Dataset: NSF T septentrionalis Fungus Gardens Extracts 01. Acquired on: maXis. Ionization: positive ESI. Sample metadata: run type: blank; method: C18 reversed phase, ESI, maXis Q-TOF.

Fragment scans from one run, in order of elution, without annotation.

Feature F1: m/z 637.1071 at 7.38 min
637.1064 100.0
631.9847 3.6
564.1050 5.4
493.3898 4.4
492.2477 6.9
479.2257 4.0
439.0247 4.5
378.0224 4.0
357.0609 3.7
356.0793 5.6
347.2611 4.3
340.8589 4.8
324.7693 4.4
314.9956 6.9
304.0119 6.4
301.1545 3.6
301.0524 4.0
295.0496 5.6
287.0109 10.6
274.9052 3.6
229.0206 4.4
227.0526 7.3

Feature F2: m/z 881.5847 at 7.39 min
848.3322 4.5
585.7136 4.5
328.0959 6.3
327.0925 29.0
311.0923 6.8
309.0828 26.7
292.0718 5.7
291.0738 100.0
284.0544 32.6
274.0673 4.2
273.0652 18.7
266.0398 17.0
249.0618 47.2
249.0336 6.8
248.0823 4.7
248.0311 39.6
232.0379 7.1
194.1024 5.6
193.0948 22.4
186.0729 4.1
184.0335 27.0
166.0382 7.6

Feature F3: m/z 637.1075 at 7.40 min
637.1112 100.0
635.4318 13.5
603.2544 9.1
586.3576 9.7
540.3752 11.3
522.1873 11.5
516.3229 11.7
513.0245 12.8
510.0847 9.3
477.0104 12.6
438.0616 13.1
428.9076 18.2
413.2714 14.1
379.2130 12.8
375.2915 15.0
359.0197 12.4
327.2187 12.0
319.1967 12.4
285.8152 14.2
285.0169 10.4
227.0423 11.1
225.0651 9.9

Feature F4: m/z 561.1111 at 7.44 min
561.1099 100.0
545.9476 5.1
419.0102 4.9
416.0508 5.3
399.0700 5.1
374.0904 7.3
357.2248 6.3
357.0714 21.0
317.2014 10.4
305.0162 6.4
304.0538 6.5
301.0700 8.8
300.0601 10.7
291.0931 7.9
285.0119 9.1
284.0087 9.4
283.0518 15.8
267.9915 7.1
232.9674 7.8
229.0158 10.6
223.0670 5.7
185.0770 9.2

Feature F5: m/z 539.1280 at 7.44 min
487.3147 13.0
418.4011 13.2
386.4769 13.0
373.0820 16.8
357.0738 14.8
356.0641 53.5
355.0675 51.2
345.0036 17.4
323.0863 14.0
312.2642 14.0
301.0577 16.6
300.0617 35.5
299.0591 100.0
285.0067 82.1
282.0484 19.9
281.0509 63.7
267.0000 15.1
236.9282 16.6
227.0232 37.3
225.0431 91.5
223.0661 25.2
207.0335 12.5

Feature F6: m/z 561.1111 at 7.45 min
561.1115 100.0
545.9596 7.8
500.3278 7.4
448.7217 8.8
424.2478 12.1
374.0839 7.6
357.0392 7.2
345.2288 7.3
343.0185 7.6
341.0686 10.0
337.1000 9.5
308.9455 7.1
301.0569 16.2
300.0576 6.9
286.0084 10.0
281.0486 6.3
251.2385 7.4
250.0186 9.1
225.0428 14.9
208.1309 8.0
204.1387 11.6
187.1435 14.4

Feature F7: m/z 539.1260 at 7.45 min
477.4600 13.7
432.7994 11.4
415.2747 11.1
373.0762 16.4
359.0173 17.5
357.0696 18.7
355.0679 48.8
324.7723 15.5
299.0594 100.0
297.0862 12.3
285.0060 22.0
283.0615 16.4
282.0590 19.6
281.0474 29.2
278.9881 13.9
269.9736 15.4
268.9751 12.0
249.0495 11.1
228.0141 15.7
226.0380 13.0
225.0415 60.1
223.0612 30.0

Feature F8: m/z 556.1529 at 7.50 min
416.0299 6.2
394.8611 6.2
362.9891 8.1
359.0349 11.5
357.0735 22.8
356.0688 28.9
355.0690 100.0
302.0569 6.5
300.0587 6.7
299.0640 55.3
286.0196 10.2
285.0109 14.1
282.0531 7.8
281.0507 29.7
268.9749 8.0
228.0197 6.6
227.0205 7.4
226.0506 6.3
225.0416 55.9
223.0591 9.6
212.9828 6.7
211.9997 6.9

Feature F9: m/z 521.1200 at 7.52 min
509.9204 13.1
474.9354 14.2
459.0081 13.0
454.9547 11.2
445.0644 12.3
418.9872 13.9
416.0345 13.6
385.2171 13.4
373.2261 15.8
345.9814 13.3
344.9702 19.0
326.9725 15.4
313.1578 15.2
303.0424 13.9
299.0612 68.3
281.0499 17.4
227.0519 13.4
225.0405 100.0
223.0594 24.0
221.0923 16.5
209.0116 18.1
208.0338 11.4

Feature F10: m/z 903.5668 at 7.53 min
903.5685 100.0
867.5972 11.6
862.5331 16.1
861.5259 12.5
860.5314 30.5
792.8615 11.6
782.5885 10.9
780.5519 9.2
760.3657 9.4
725.4595 10.7
722.4638 9.9
577.4776 14.8
575.5054 11.5
557.0223 11.7
497.1981 13.8
362.9332 13.4
349.0778 39.3
340.2973 9.9
328.8778 10.8
328.1017 14.7
306.0330 49.5
286.9917 12.4

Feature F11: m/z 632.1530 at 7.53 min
416.0292 21.9
415.0337 31.8
401.9813 13.3
360.0308 33.1
359.0266 100.0
358.0452 10.8
357.8627 10.5
357.0490 39.6
356.0644 21.6
355.0663 80.1
345.9740 15.0
344.9743 16.1
341.0240 45.3
303.0313 11.4
300.0646 11.6
299.0656 15.2
285.0192 21.4
266.9954 22.0
227.0387 31.0
225.0411 26.6
224.0659 18.9
223.0649 17.4

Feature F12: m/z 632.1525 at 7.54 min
415.0344 32.4
376.2586 15.0
361.0260 27.0
360.0261 29.3
359.0274 100.0
358.0462 14.7
357.0509 44.6
356.0753 15.6
355.0729 24.5
344.9947 16.9
344.9706 23.3
344.0161 13.4
341.0192 52.7
326.9706 41.8
321.2026 15.0
300.0604 27.0
299.0627 54.5
281.0528 22.5
225.0786 17.1
225.0406 24.3
223.0646 36.5
165.0237 14.4

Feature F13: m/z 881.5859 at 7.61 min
692.9059 4.4
537.4909 4.8
349.0069 4.5
328.0939 8.0
327.0926 52.8
323.0962 6.1
311.0811 4.4
310.0884 10.9
309.0834 61.8
292.0740 6.7
291.0738 100.0
284.0529 64.2
273.0608 17.3
266.0409 46.5
249.0632 42.8
248.0301 38.8
232.0355 10.0
231.0556 9.8
206.0210 23.2
193.0956 43.6
184.0366 41.0
168.0653 8.7

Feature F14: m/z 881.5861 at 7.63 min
329.1003 5.0
328.0972 8.3
327.0932 67.8
309.0828 48.9
292.0776 10.8
291.0728 100.0
285.0540 9.8
284.0525 69.6
274.0649 5.8
273.0640 33.6
268.2597 5.4
267.0494 7.6
266.0408 63.0
250.0645 10.1
249.0649 43.0
248.0323 47.4
232.0347 6.5
231.0513 11.5
206.0211 9.1
193.0978 43.6
184.0373 26.1
168.0660 8.4

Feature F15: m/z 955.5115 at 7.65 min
921.5314 15.2
920.5361 36.2
919.5327 100.0
896.0335 17.5
862.5514 15.6
810.7575 15.4
782.5518 19.4
677.3160 20.6
663.2917 46.1
640.4224 15.2
623.2064 15.8
615.4959 20.4
603.7698 16.6
473.2580 18.5
446.3396 47.8
382.0183 22.1
381.0182 21.1
380.1772 18.7
353.3025 27.4
348.0398 17.1
292.0749 23.6
197.1238 19.4

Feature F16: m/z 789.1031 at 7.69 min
789.0967 100.0
787.1260 19.9
770.1244 14.6
751.6624 18.4
618.5599 12.8
617.5445 13.6
606.0109 13.6
567.8516 12.8
551.5090 12.1
508.2781 13.5
507.2700 23.9
436.2109 12.4
419.0055 11.8
418.9848 15.0
347.1567 15.0
330.1927 14.3
309.3051 11.8
296.9095 14.3
233.2229 16.7
207.0297 11.8
195.0015 20.1
184.0756 16.7

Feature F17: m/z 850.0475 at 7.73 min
810.0060 4.3
809.0037 19.6
808.0049 100.0
300.2652 19.3
299.2584 67.4

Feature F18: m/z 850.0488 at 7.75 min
809.9970 5.4
809.0071 15.2
807.9994 100.0
300.2633 15.3
299.2565 39.0

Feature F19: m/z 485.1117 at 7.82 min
485.1124 100.0
357.0653 7.0
303.0628 8.5
302.0641 18.6
301.0585 69.6
300.0603 27.7
299.0603 31.1
287.0058 7.5
284.0412 7.1
283.0497 19.3
282.0455 6.3
281.0540 7.5
270.0139 5.0
229.0307 5.1
228.0430 15.1
227.0383 38.4
226.0414 21.1
225.0593 24.3
224.0620 11.4
223.0632 10.5
209.0253 8.0
207.0348 7.7

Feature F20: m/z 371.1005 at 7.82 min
368.2614 8.4
355.2126 12.2
332.2185 11.1
324.3271 25.0
304.0777 17.1
303.0172 38.8
301.0558 10.9
300.0610 27.9
299.0655 36.9
298.1208 5.5
287.0172 18.3
286.0022 22.3
285.0116 100.0
283.0462 18.0
282.0406 12.2
268.9797 57.2
268.0008 11.4
267.0022 86.4
204.9021 12.6
200.9592 13.6
190.9980 12.9
186.9966 16.6

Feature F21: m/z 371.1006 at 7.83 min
355.2198 18.1
319.2231 13.8
303.0199 35.1
302.0730 12.4
301.0690 12.4
299.2562 20.6
299.0657 44.1
288.0090 13.8
286.9890 16.9
286.0054 15.1
285.0117 100.0
283.0276 16.9
282.0559 16.7
281.0597 18.1
271.9649 18.1
268.9768 43.7
268.0046 41.0
267.0001 44.9
266.1112 15.3
265.0170 15.3
250.9608 25.0
225.0354 14.2

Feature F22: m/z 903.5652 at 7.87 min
903.5677 100.0
862.5342 5.6
861.5364 17.4
860.5312 36.0
781.5657 4.5
780.5673 9.6
739.4531 3.4
618.2863 5.4
605.2971 3.4
578.4898 9.5
577.4713 5.4
576.7247 5.6
576.4920 3.3
575.5076 3.3
350.0828 6.3
349.0744 45.7
347.2572 3.9
325.2745 3.9
314.2768 4.4
307.0443 6.4
306.0348 63.4
281.8978 3.4

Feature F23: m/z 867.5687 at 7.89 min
601.7225 18.9
589.5132 23.0
573.2297 20.6
571.7031 18.7
523.4655 28.5
328.0992 21.5
327.0913 57.1
310.0907 59.6
309.0862 50.0
299.2562 30.7
292.0775 20.0
291.0714 99.6
286.0604 22.1
284.0513 60.3
273.0619 46.6
266.0391 100.0
249.0630 64.4
248.0286 67.4
193.0977 63.3
184.0380 61.6
169.0676 18.9
168.0697 19.3

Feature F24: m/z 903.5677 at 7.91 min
903.5684 100.0
864.0418 5.4
861.5282 26.6
860.5255 62.6
847.5121 6.7
842.4772 5.3
780.5575 15.8
704.3835 4.9
659.7275 6.6
637.3228 5.5
577.4877 12.0
541.1118 5.6
520.1721 5.7
509.4545 4.8
362.9404 4.7
351.0891 6.1
350.0771 9.1
349.0750 75.3
328.2781 5.9
308.0391 6.2
306.0361 76.1
203.1031 4.7

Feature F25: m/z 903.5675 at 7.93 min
903.5688 100.0
862.5309 4.9
861.5197 13.7
860.5226 52.3
782.5756 7.3
780.5519 12.6
578.4880 12.2
577.4816 4.4
576.5125 5.5
498.2265 5.4
351.0836 4.3
350.0754 10.2
349.0768 75.9
339.3046 7.3
325.2701 5.9
309.0851 4.5
307.0355 16.3
306.0353 54.0
288.0184 5.5
226.0678 7.8
203.1032 5.7
190.0476 9.4

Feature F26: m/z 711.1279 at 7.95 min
711.1304 100.0
709.5020 14.5
709.4288 18.7
708.4069 18.4
707.3961 24.9
629.5123 17.4
611.5103 16.7
593.5267 16.0
557.4636 14.1
541.3841 14.0
523.4681 37.3
461.2118 14.1
417.0356 25.4
401.2085 26.2
373.3213 16.7
341.2640 20.4
319.2596 11.6
301.0557 15.7
287.0074 22.8
241.0964 15.3
235.1231 17.9
211.2052 18.6

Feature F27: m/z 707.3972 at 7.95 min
707.4049 100.0
663.4637 15.8
628.9173 14.7
580.0073 19.0
564.5128 35.3
563.5051 23.9
556.2866 17.1
521.4586 24.1
466.2390 17.3
415.0348 29.5
409.3459 14.3
391.3441 14.5
381.1894 15.2
355.0692 17.1
344.9751 19.2
341.0416 15.0
283.2043 15.6
277.2608 19.5
272.1552 19.2
266.2420 19.0
261.2586 17.3
227.0166 14.3

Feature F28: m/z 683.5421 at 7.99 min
545.4416 4.3
539.4833 4.3
537.2493 6.5
532.4373 4.2
526.4693 6.9
525.4797 22.9
524.4859 6.7
523.4690 11.1
509.4313 5.1
485.2177 6.0
424.2387 4.2
421.9606 6.2
417.2488 4.4
386.3032 6.1
370.2101 5.6
355.2909 6.0
354.2697 30.9
353.2664 100.0
300.2608 11.3
293.2130 4.3
282.2803 7.6
178.0237 6.0

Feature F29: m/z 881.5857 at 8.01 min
328.0968 6.5
327.0952 54.6
310.0886 10.3
309.0848 46.6
292.0768 10.3
291.0738 100.0
284.0533 48.2
273.0626 22.5
267.0468 7.1
266.0411 42.1
249.0621 48.8
249.0332 4.3
248.0321 36.1
231.0504 18.8
206.0189 14.8
193.0967 39.9
184.0383 23.2
168.0631 5.8

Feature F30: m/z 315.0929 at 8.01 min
301.0586 14.3
300.0600 21.8
299.0610 43.9
285.0250 14.7
284.0320 36.7
283.0297 100.0
282.0468 11.0
281.0511 23.3
268.9932 16.0
268.0002 22.6
266.9979 78.2
266.0171 15.7
265.0196 41.2
249.9862 7.5
248.9871 12.5
247.0123 6.1
229.0005 9.4
227.0212 13.7
226.0450 6.9
225.0416 52.8
223.0224 5.3
207.0348 6.7

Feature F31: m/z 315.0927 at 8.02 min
302.0563 5.3
301.0581 9.6
300.0647 14.8
299.0605 55.5
285.0320 16.2
284.0297 45.2
283.0295 100.0
282.0523 8.8
281.0492 23.7
269.0032 9.0
268.0002 30.2
266.9991 79.3
266.0202 22.6
265.0208 31.8
248.9898 22.3
229.0183 5.1
228.0373 7.6
227.0245 17.9
226.0417 13.6
225.0412 59.6
209.0091 6.5
191.0013 7.6

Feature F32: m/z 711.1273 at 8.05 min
711.1284 100.0
709.4349 5.1
708.4510 4.1
570.4766 4.2
558.4587 3.7
524.4737 5.3
418.0688 4.8
357.0479 6.0
356.0741 4.1
347.9727 3.9
345.9724 6.4
344.9764 5.4
343.2410 3.5
342.9947 3.4
328.9653 3.5
299.2523 5.1
287.0101 5.4
284.9991 3.6
226.0612 3.7
225.0490 3.9
224.0668 5.1
194.9991 4.8

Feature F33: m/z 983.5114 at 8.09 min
983.5085 13.0
951.5817 13.0
936.6164 9.7
928.5606 9.0
927.5610 27.7
926.5508 66.6
925.5519 100.0
889.3080 8.0
887.0397 9.0
785.5837 8.6
700.4831 9.4
605.5397 9.2
579.2798 9.6
561.4925 9.4
537.2655 8.0
439.2109 8.5
406.9904 8.6
382.7354 8.1
330.8632 8.8
323.1326 10.0
277.2130 10.0
227.0681 9.4

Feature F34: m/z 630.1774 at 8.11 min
431.0843 15.9
430.0783 12.5
372.2571 14.7
359.0312 17.9
358.0613 18.4
357.0747 12.6
356.0764 13.2
355.0699 100.0
322.1584 12.0
302.0531 17.2
301.0613 36.2
300.0587 52.9
299.0592 86.7
285.0049 28.5
283.0336 18.8
281.0537 33.1
240.9809 14.0
226.0398 16.7
225.0404 59.4
224.8936 13.7
223.0610 42.1
162.9397 14.0

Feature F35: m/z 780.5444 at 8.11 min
780.5400 15.4
778.5045 14.8
724.5122 15.2
721.4722 13.1
693.9923 33.1
624.3751 14.0
606.5446 18.8
598.4692 13.7
597.4962 24.4
591.5550 25.4
575.5015 17.1
513.0594 12.3
455.0932 12.5
443.0432 15.4
418.9882 19.8
391.2082 14.0
357.2332 12.3
348.2822 13.5
345.2686 15.8
217.0947 17.3
185.0796 13.1
184.0704 100.0

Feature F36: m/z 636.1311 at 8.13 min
636.1326 100.0
590.5214 6.6
505.5362 6.5
495.4090 5.1
373.0852 7.8
361.0276 10.2
360.0657 4.9
359.0686 11.6
358.0656 13.1
357.0606 14.3
343.0096 6.9
341.3079 6.2
314.9765 7.1
301.0586 6.9
300.0621 9.0
299.0569 12.9
287.0274 6.7
285.0064 6.9
268.9948 6.6
227.0475 11.7
224.0622 6.1
210.0305 7.3

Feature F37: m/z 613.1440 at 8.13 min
610.6309 10.4
541.1633 10.4
423.3808 11.6
373.0911 14.5
371.0964 36.6
360.0262 21.8
358.0611 12.0
357.0715 13.3
356.0671 16.0
355.0690 100.0
329.2495 11.0
300.0652 22.0
299.0632 25.0
285.0073 15.7
283.2612 14.4
266.9934 22.7
228.9993 11.9
226.0452 18.4
225.0422 54.2
223.0631 32.5
213.0882 12.4
207.0351 10.5

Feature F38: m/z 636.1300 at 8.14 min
636.1347 100.0
634.4676 10.9
491.2318 10.8
433.0732 14.7
420.9974 16.6
360.0241 11.1
358.0680 14.2
357.0678 14.9
356.0637 23.6
355.0684 26.6
314.3126 10.8
301.0510 12.6
300.0557 11.6
299.0591 16.0
288.3377 15.0
287.0069 12.0
285.0026 11.8
246.0692 11.8
225.0690 12.6
223.0627 32.6
221.0967 14.7
207.1205 14.5

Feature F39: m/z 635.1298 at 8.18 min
635.1309 100.0
431.0833 5.9
430.0810 4.8
361.0212 4.7
357.0658 13.6
356.0706 8.4
355.1956 3.9
355.0662 13.3
343.2093 3.6
341.0139 3.7
321.9874 4.8
302.0595 6.1
301.0716 3.9
300.0590 4.0
299.0600 9.4
286.0123 5.3
227.0426 3.7
225.0381 5.5
224.0643 7.6
223.0587 6.4
207.0380 3.8
185.9933 4.5

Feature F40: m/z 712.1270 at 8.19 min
712.1252 100.0
708.4492 5.7
694.1223 3.5
693.1453 4.2
657.2838 3.3
575.4980 4.5
524.4797 12.5
523.4725 14.7
417.0382 3.7
415.0370 5.2
403.9839 3.3
361.0230 6.4
360.0169 3.9
359.0235 5.4
358.0746 3.5
355.0612 4.5
343.0136 5.8
301.0588 6.3
299.2535 4.6
284.0282 3.9
229.0269 3.9
207.2073 3.3

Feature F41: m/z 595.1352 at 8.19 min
578.3594 9.3
561.4077 9.8
507.2135 8.6
453.2029 8.1
423.4648 8.4
400.9905 8.4
397.2511 8.4
356.0805 9.3
355.0647 31.1
303.0607 10.7
301.0671 28.9
299.0612 100.0
285.0021 8.9
282.0525 14.0
281.0525 68.4
279.0633 7.7
266.9976 11.6
227.0193 9.0
225.0463 30.2
223.0618 29.4
218.0913 11.6
207.0296 7.7

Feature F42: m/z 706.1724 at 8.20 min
563.5070 13.9
429.0914 11.7
418.9944 15.8
417.0329 21.9
416.0370 32.1
415.0352 57.7
400.9767 13.4
361.0229 16.7
360.0289 25.2
359.0272 100.0
358.0498 11.9
357.0536 33.0
356.0667 19.0
355.0688 68.8
343.0136 11.3
342.0198 12.6
341.0179 28.7
300.0635 18.7
299.0599 25.1
285.0094 26.3
281.0506 12.6
223.0622 28.3

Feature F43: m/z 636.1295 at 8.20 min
636.1305 100.0
628.5770 3.4
619.1155 6.0
617.1223 6.4
604.5408 4.0
432.0759 4.6
360.0759 4.1
359.0664 4.3
358.0681 14.2
357.0674 12.4
355.0668 7.4
342.0187 6.2
305.1664 3.8
303.0632 5.4
301.0590 14.7
299.2605 4.6
284.9998 7.1
282.0663 4.5
230.1991 4.7
227.0413 4.8
225.0394 9.5
223.0647 3.5

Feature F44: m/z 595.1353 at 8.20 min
593.2765 10.7
423.4621 7.5
373.0800 17.3
356.0792 29.4
355.0693 28.2
342.9956 11.3
337.1097 7.4
318.0753 10.2
301.0565 28.4
300.0649 31.3
299.0641 100.0
286.0149 12.2
285.0055 30.0
284.0533 11.5
281.0509 44.5
279.0733 7.5
268.9759 7.9
259.9675 8.3
227.0182 18.2
226.0462 8.9
225.0423 61.0
224.0675 9.1

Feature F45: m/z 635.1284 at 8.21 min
635.1295 100.0
588.4067 4.1
442.3346 3.5
373.0839 6.2
363.0301 4.0
362.0227 6.8
360.0830 4.2
359.0681 6.1
359.0206 6.0
358.0740 4.5
357.0618 27.6
356.0699 12.4
355.0690 9.5
346.9796 3.9
340.8713 3.6
301.0566 15.1
300.0625 5.6
299.0655 14.8
283.0510 6.3
229.0250 4.0
226.0565 3.6
224.0717 3.9

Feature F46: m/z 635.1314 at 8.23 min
635.1284 100.0
619.1169 10.4
566.1990 10.2
479.3255 17.0
411.0952 12.0
402.9778 12.8
374.0946 19.6
357.0682 18.6
356.0736 16.6
355.0689 52.7
322.9964 13.4
303.0108 20.6
288.0120 11.4
285.0129 13.4
283.0462 14.4
281.0503 12.6
270.9687 11.6
255.1413 22.8
241.1991 14.2
238.1090 17.4
226.0397 17.4
223.0614 15.8

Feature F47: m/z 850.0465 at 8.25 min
847.5371 4.7
809.0069 19.5
807.9989 100.0
675.9816 4.7
300.2572 13.1
299.2553 43.8

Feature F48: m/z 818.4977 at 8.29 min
803.5334 9.5
761.4894 7.3
723.4842 8.8
722.4968 9.9
676.5369 7.8
675.4534 11.7
631.5697 12.8
615.5284 7.2
599.3480 8.4
565.5334 8.9
537.4985 7.5
525.4758 11.6
524.4677 36.6
523.4707 100.0
325.0919 7.6
313.2693 7.3
309.0196 9.2
268.9779 7.2
268.2659 7.1
225.0986 9.7
198.9719 7.1
184.0720 16.8

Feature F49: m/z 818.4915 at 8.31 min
805.4304 6.0
802.5261 8.2
783.6212 8.8
757.4435 6.1
724.4772 7.6
722.4803 22.4
682.6326 9.4
660.3919 7.0
631.5705 19.8
597.3545 9.4
545.1765 6.2
537.4703 10.6
524.4745 29.1
523.4680 100.0
518.2484 8.0
476.1993 7.9
408.0219 6.2
353.3146 7.9
339.2781 8.2
336.1410 6.6
235.1188 8.3
198.9728 9.4

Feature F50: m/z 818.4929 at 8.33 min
801.5208 12.7
761.4843 7.3
723.4852 7.8
722.4718 8.8
661.4392 7.1
633.5955 7.7
631.5749 14.3
591.5228 7.1
577.5237 7.3
524.5357 6.1
524.4742 18.4
523.4701 100.0
438.0885 7.1
378.2955 6.6
324.0860 8.4
299.2575 11.2
293.1200 6.9
237.2223 6.3
225.2206 6.6
221.2352 6.7
219.0520 7.5
184.0700 6.2

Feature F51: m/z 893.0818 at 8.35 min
890.5975 10.4
889.5681 25.8
877.6646 9.2
840.2526 12.6
833.5358 13.4
739.4070 9.7
722.4523 8.1
708.4666 8.9
563.5079 12.2
551.3168 9.8
413.1884 8.6
379.0257 9.8
342.1112 15.0
341.1097 100.0
327.0981 27.8
324.0947 9.5
323.0975 47.5
309.0855 29.9
284.0484 10.3
266.0452 13.2
248.0253 8.4
198.0582 15.1

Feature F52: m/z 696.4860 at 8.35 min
693.5325 6.8
657.4520 6.3
577.4841 5.6
559.4727 6.9
545.5034 5.5
545.4485 15.0
537.4991 6.2
525.4840 11.6
524.4742 28.0
523.4701 100.0
521.4788 6.8
509.4491 6.1
419.2133 5.6
405.1911 5.6
395.3216 6.2
353.0864 6.1
300.2628 6.2
299.2531 15.1
297.1734 7.1
279.2303 6.2
271.0364 7.9
254.8659 5.2

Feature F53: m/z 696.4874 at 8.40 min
693.4950 5.1
679.0623 5.2
651.4267 6.2
603.5279 8.4
559.4619 11.7
550.5045 10.7
549.5025 6.8
545.4562 13.1
538.5009 7.5
537.4869 18.0
525.4905 13.9
524.4792 40.5
523.4723 100.0
521.4609 9.8
509.4579 13.0
458.3879 5.4
401.1567 5.8
379.3218 5.4
300.2554 18.2
299.2570 22.5
226.2269 7.0
202.1022 5.3

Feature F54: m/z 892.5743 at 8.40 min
890.5812 28.5
890.5405 14.8
889.5898 23.8
856.4407 14.9
841.2877 12.0
818.5486 18.7
776.4932 11.4
700.5178 12.8
563.5068 19.6
397.3850 14.3
349.0855 18.7
343.1148 11.2
342.1093 16.0
341.1123 100.0
327.0937 23.0
323.0950 33.0
309.0825 17.4
291.0825 17.0
284.0484 20.4
266.0402 36.5
198.0464 22.9
184.0387 14.0

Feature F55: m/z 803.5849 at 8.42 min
783.5004 17.5
767.4888 13.7
708.5123 15.6
675.3685 13.5
632.5649 22.5
631.5607 100.0
626.5593 20.8
552.4960 14.0
551.5445 19.2
540.9736 14.4
523.4629 31.5
511.4824 16.1
509.4610 24.2
497.3656 22.3
469.1910 13.5
389.0273 14.6
353.3033 20.8
279.2676 31.5
273.9735 16.0
263.1011 16.1
207.2035 15.6
184.0728 46.7

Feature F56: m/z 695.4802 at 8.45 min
693.5472 13.4
599.5103 14.0
566.3286 15.0
551.5037 13.4
549.4282 15.0
536.4730 13.7
530.4595 12.1
525.4835 26.2
524.5153 17.0
524.4730 46.8
523.6584 14.5
523.4695 100.0
439.3681 12.8
417.0288 14.0
378.3046 14.9
332.2876 13.7
327.1001 15.3
301.2748 13.4
299.2600 39.4
225.2318 18.9
207.2032 13.1
191.1790 12.4

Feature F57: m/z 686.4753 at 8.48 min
629.4279 12.5
629.3931 15.9
628.4706 12.2
575.5042 17.6
549.4866 100.0
543.4360 14.6
535.4807 20.6
523.4756 60.7
510.4662 12.2
496.4527 13.7
495.4239 13.1
449.2648 17.6
444.2498 14.1
444.0381 12.4
393.1609 14.6
376.2507 12.2
343.1231 13.5
261.1550 19.1
257.1031 13.5
237.2249 19.7
209.2134 14.2
184.0781 19.7

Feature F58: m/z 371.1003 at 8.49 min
355.0779 5.8
304.0224 8.9
303.0185 30.1
301.0557 16.4
300.0636 17.3
299.0623 50.9
286.9845 6.1
286.0092 23.3
285.0091 100.0
284.0319 9.1
283.0282 21.7
282.0503 8.4
281.0479 19.1
270.9713 6.3
269.9780 11.0
268.9736 41.9
267.9990 21.5
266.9998 48.0
251.0364 8.6
250.9689 9.7
225.0445 13.5
225.0237 5.9

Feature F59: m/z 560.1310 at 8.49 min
560.1305 100.0
360.0632 8.0
359.0636 7.6
358.0682 16.3
357.0702 20.3
356.0681 7.9
302.0596 12.5
301.0564 25.8
300.0652 13.6
289.0099 7.4
288.0063 15.1
287.0093 16.5
286.0067 11.3
283.0578 6.7
268.9998 10.0
268.0015 6.5
266.9958 9.3
227.0378 18.9
226.0444 8.8
225.0597 26.5
224.0653 14.7
223.0633 8.6

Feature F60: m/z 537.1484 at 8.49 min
373.0826 7.1
359.0303 6.1
357.0699 17.6
356.0696 41.7
355.0694 100.0
303.0251 9.9
301.0563 5.8
300.0622 13.4
299.0609 73.6
287.0056 17.3
286.0082 28.3
285.0095 87.8
282.0544 7.3
281.0517 27.4
268.9760 9.8
268.0005 11.4
266.9973 31.9
227.0319 7.5
226.0456 10.4
225.0444 65.6
223.0628 54.4
207.0293 13.0

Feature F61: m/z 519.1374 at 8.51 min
415.0360 8.0
398.9996 6.5
361.0283 5.8
359.0296 6.5
355.0746 5.4
345.9811 7.5
344.9763 43.1
341.0212 7.8
327.9726 6.3
326.9597 10.0
301.0536 7.0
300.0626 23.3
299.0601 100.0
284.0401 6.0
283.0278 16.4
282.0475 18.4
281.0506 37.9
265.0190 6.1
240.0917 6.4
225.0416 12.5
223.0745 7.9
222.0845 6.4

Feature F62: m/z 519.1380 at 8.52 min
417.0362 6.2
359.0301 21.3
345.9851 4.8
344.9764 25.6
341.0171 12.9
327.9664 5.8
326.9564 8.5
301.0601 19.2
300.0667 12.5
299.0618 100.0
283.0504 9.2
283.0309 14.5
281.1730 5.8
281.0517 17.4
266.9956 6.8
266.0248 6.8
265.0156 5.3
250.9830 4.7
239.1049 6.0
225.0378 22.7
223.0716 6.1
207.0292 5.7

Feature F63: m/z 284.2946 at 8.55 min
284.2907 100.0
282.3105 4.8
282.2787 9.1
282.2117 12.8
256.2600 11.4
190.9875 11.2
186.1868 12.1
